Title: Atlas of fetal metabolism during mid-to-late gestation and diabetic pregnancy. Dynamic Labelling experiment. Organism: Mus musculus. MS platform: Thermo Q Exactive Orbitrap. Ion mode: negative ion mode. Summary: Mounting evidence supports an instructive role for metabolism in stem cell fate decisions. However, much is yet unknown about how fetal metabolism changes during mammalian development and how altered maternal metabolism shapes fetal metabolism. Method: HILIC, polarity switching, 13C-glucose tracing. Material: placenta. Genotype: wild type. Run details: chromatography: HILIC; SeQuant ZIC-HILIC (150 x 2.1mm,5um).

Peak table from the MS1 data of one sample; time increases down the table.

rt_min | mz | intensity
6.60 | 72.992 | 6.6e4
6.60 | 329.929 | 5.7e4
6.60 | 309.108 | 5.5e4
6.60 | 480.736 | 4.1e4
6.60 | 132.866 | 3.4e4
6.60 | 244.905 | 3.4e4
6.60 | 552.676 | 2.6e4
6.60 | 232.924 | 2.4e4
6.65 | 403.554 | 1.7e5
6.65 | 260.879 | 1.6e5
6.65 | 342.824 | 1.2e5
6.65 | 241.011 | 1.0e5
6.65 | 471.068 | 7.7e4
6.65 | 161.956 | 6.9e4
6.65 | 396.113 | 6.5e4
6.65 | 178.933 | 6.1e4
6.65 | 123.901 | 5.2e4
6.65 | 398.790 | 5.2e4
6.65 | 253.056 | 4.1e4
6.65 | 180.065 | 3.7e4
6.65 | 269.879 | 3.5e4
6.65 | 152.034 | 3.1e4
6.65 | 114.935 | 3.0e4
6.65 | 227.991 | 2.8e4
6.65 | 173.044 | 2.8e4
6.65 | 344.822 | 2.7e4
6.65 | 326.850 | 2.7e4
6.65 | 262.877 | 2.5e4
6.65 | 223.027 | 2.3e4
6.65 | 265.147 | 2.2e4
6.71 | 443.948 | 1.6e5
6.71 | 483.966 | 1.6e5
6.71 | 96.968 | 1.3e5
6.71 | 86.514 | 1.1e5
6.71 | 211.000 | 9.3e4
6.71 | 559.877 | 8.9e4
6.71 | 159.028 | 8.4e4
6.71 | 808.116 | 8.2e4
6.71 | 360.796 | 8.2e4
6.71 | 222.020 | 7.1e4
6.71 | 274.177 | 6.5e4
6.71 | 521.922 | 5.8e4
6.71 | 461.920 | 5.3e4
6.71 | 266.010 | 3.9e4
6.71 | 144.065 | 3.3e4
6.71 | 269.248 | 2.3e4
6.71 | 141.091 | 2.3e4
6.76 | 153.027 | 1.6e5
6.76 | 530.079 | 1.6e5
6.76 | 208.993 | 9.8e4
6.76 | 290.940 | 9.8e4
6.76 | 111.019 | 9.5e4
6.76 | 568.035 | 9.3e4
6.76 | 183.040 | 8.8e4
6.76 | 254.697 | 6.4e4
6.76 | 95.024 | 5.5e4
6.76 | 218.913 | 3.8e4
6.76 | 116.962 | 3.7e4
6.76 | 353.058 | 3.2e4
6.76 | 170.117 | 3.0e4
6.76 | 184.928 | 2.1e4
6.81 | 146.057 | 1.7e5
6.81 | 245.017 | 1.6e5
6.81 | 385.145 | 1.5e5
6.81 | 247.983 | 1.4e5
6.81 | 101.071 | 1.3e5
6.81 | 247.038 | 1.2e5
6.81 | 149.044 | 1.2e5
6.81 | 360.921 | 1.1e5
6.81 | 367.041 | 1.1e5
6.81 | 313.112 | 9.9e4
6.81 | 200.941 | 9.4e4
6.81 | 165.990 | 9.0e4
6.81 | 107.024 | 7.9e4
6.81 | 442.866 | 7.4e4
6.81 | 319.077 | 7.2e4
6.81 | 458.840 | 6.6e4
6.81 | 97.039 | 5.2e4
6.81 | 306.953 | 5.0e4
6.81 | 282.973 | 4.6e4
6.81 | 257.077 | 4.4e4
6.81 | 230.006 | 4.1e4
6.81 | 169.060 | 4.0e4
6.81 | 420.885 | 3.8e4
6.81 | 82.028 | 3.8e4
6.81 | 184.013 | 3.7e4
6.81 | 385.896 | 3.7e4
6.81 | 281.248 | 2.8e4
6.81 | 261.149 | 2.8e4
6.81 | 96.008 | 2.8e4
6.81 | 164.954 | 2.8e4
6.81 | 221.066 | 2.6e4
6.81 | 107.049 | 2.3e4
6.81 | 113.059 | 2.1e4
6.81 | 300.859 | 2.0e4
6.87 | 172.925 | 1.5e5
6.87 | 73.568 | 1.4e5
6.87 | 165.018 | 1.2e5
6.87 | 217.082 | 1.1e5
6.87 | 562.034 | 1.0e5
6.87 | 684.082 | 8.5e4
6.87 | 119.033 | 7.4e4
6.87 | 194.907 | 7.3e4
6.87 | 727.066 | 6.9e4
6.87 | 98.947 | 4.9e4
6.87 | 738.011 | 4.6e4
6.87 | 217.118 | 4.6e4
6.87 | 118.962 | 4.3e4
6.87 | 145.051 | 4.2e4
6.87 | 121.051 | 2.2e4
6.92 | 163.977 | 1.4e5
6.92 | 414.764 | 1.1e5
6.92 | 430.738 | 1.1e5
6.92 | 301.890 | 9.4e4
6.92 | 207.967 | 9.1e4
6.92 | 292.036 | 7.3e4
6.92 | 357.793 | 7.0e4
6.92 | 338.814 | 6.6e4
6.92 | 110.007 | 6.4e4
6.92 | 186.994 | 6.0e4
6.92 | 310.113 | 5.9e4
6.92 | 303.825 | 5.7e4
6.92 | 432.736 | 4.6e4
6.92 | 90.045 | 4.4e4
6.92 | 341.819 | 4.2e4
6.92 | 416.762 | 4.0e4
6.92 | 474.728 | 3.6e4
6.92 | 174.923 | 2.3e4
6.92 | 423.765 | 2.2e4
6.97 | 376.770 | 1.1e5
6.97 | 278.851 | 1.0e5
6.97 | 381.986 | 1.0e5
6.97 | 285.853 | 9.7e4
6.97 | 240.856 | 8.6e4
6.97 | 298.860 | 8.1e4
6.97 | 254.871 | 7.3e4
6.97 | 294.095 | 7.0e4
6.97 | 272.088 | 6.2e4
6.97 | 320.842 | 5.9e4
6.97 | 117.961 | 5.6e4
6.97 | 210.881 | 5.5e4
6.97 | 436.772 | 5.4e4
6.97 | 118.040 | 5.0e4
6.97 | 203.907 | 4.3e4
6.97 | 219.881 | 4.2e4
6.97 | 514.682 | 4.1e4
7.02 | 365.134 | 7.7e4
7.02 | 123.055 | 2.8e4
7.07 | 471.103 | 1.4e5
7.07 | 147.042 | 1.4e5
7.07 | 361.905 | 1.1e5
7.07 | 402.163 | 1.0e5
7.07 | 331.144 | 9.1e4
7.07 | 459.825 | 8.0e4
7.07 | 379.877 | 6.1e4
7.07 | 298.113 | 5.7e4
7.07 | 283.957 | 5.7e4
7.07 | 456.006 | 5.4e4
7.07 | 333.059 | 5.4e4
7.07 | 170.100 | 4.0e4
7.07 | 421.869 | 3.7e4
7.07 | 179.928 | 3.4e4
7.12 | 270.962 | 1.6e5
7.12 | 119.000 | 1.4e5
7.12 | 181.026 | 1.4e5
7.12 | 337.052 | 1.2e5
7.12 | 308.918 | 1.1e5
7.12 | 222.977 | 1.1e5
7.12 | 299.097 | 1.0e5
7.12 | 328.863 | 1.0e5
7.12 | 264.928 | 1.0e5
7.12 | 146.052 | 9.9e4
7.12 | 290.907 | 9.8e4
7.12 | 125.000 | 9.5e4
7.12 | 367.104 | 9.0e4
7.12 | 356.051 | 8.9e4
7.12 | 451.044 | 8.1e4
7.12 | 252.951 | 7.7e4
7.12 | 230.943 | 7.1e4
7.12 | 375.133 | 6.6e4
7.12 | 428.108 | 6.4e4
7.12 | 174.976 | 6.2e4
7.12 | 277.037 | 6.1e4
7.12 | 167.010 | 6.0e4
7.12 | 146.037 | 5.6e4
7.12 | 302.100 | 5.1e4
7.12 | 219.003 | 4.4e4
7.12 | 294.050 | 4.1e4
7.12 | 248.915 | 3.8e4
7.17 | 113.023 | 1.6e5
7.17 | 260.023 | 1.6e5
7.17 | 310.125 | 1.5e5
7.17 | 307.927 | 1.4e5
7.17 | 186.027 | 1.4e5
7.17 | 225.982 | 1.2e5
7.17 | 361.895 | 1.1e5
7.17 | 346.873 | 1.1e5
7.17 | 397.105 | 9.4e4
7.17 | 170.997 | 8.4e4
7.17 | 345.921 | 8.3e4
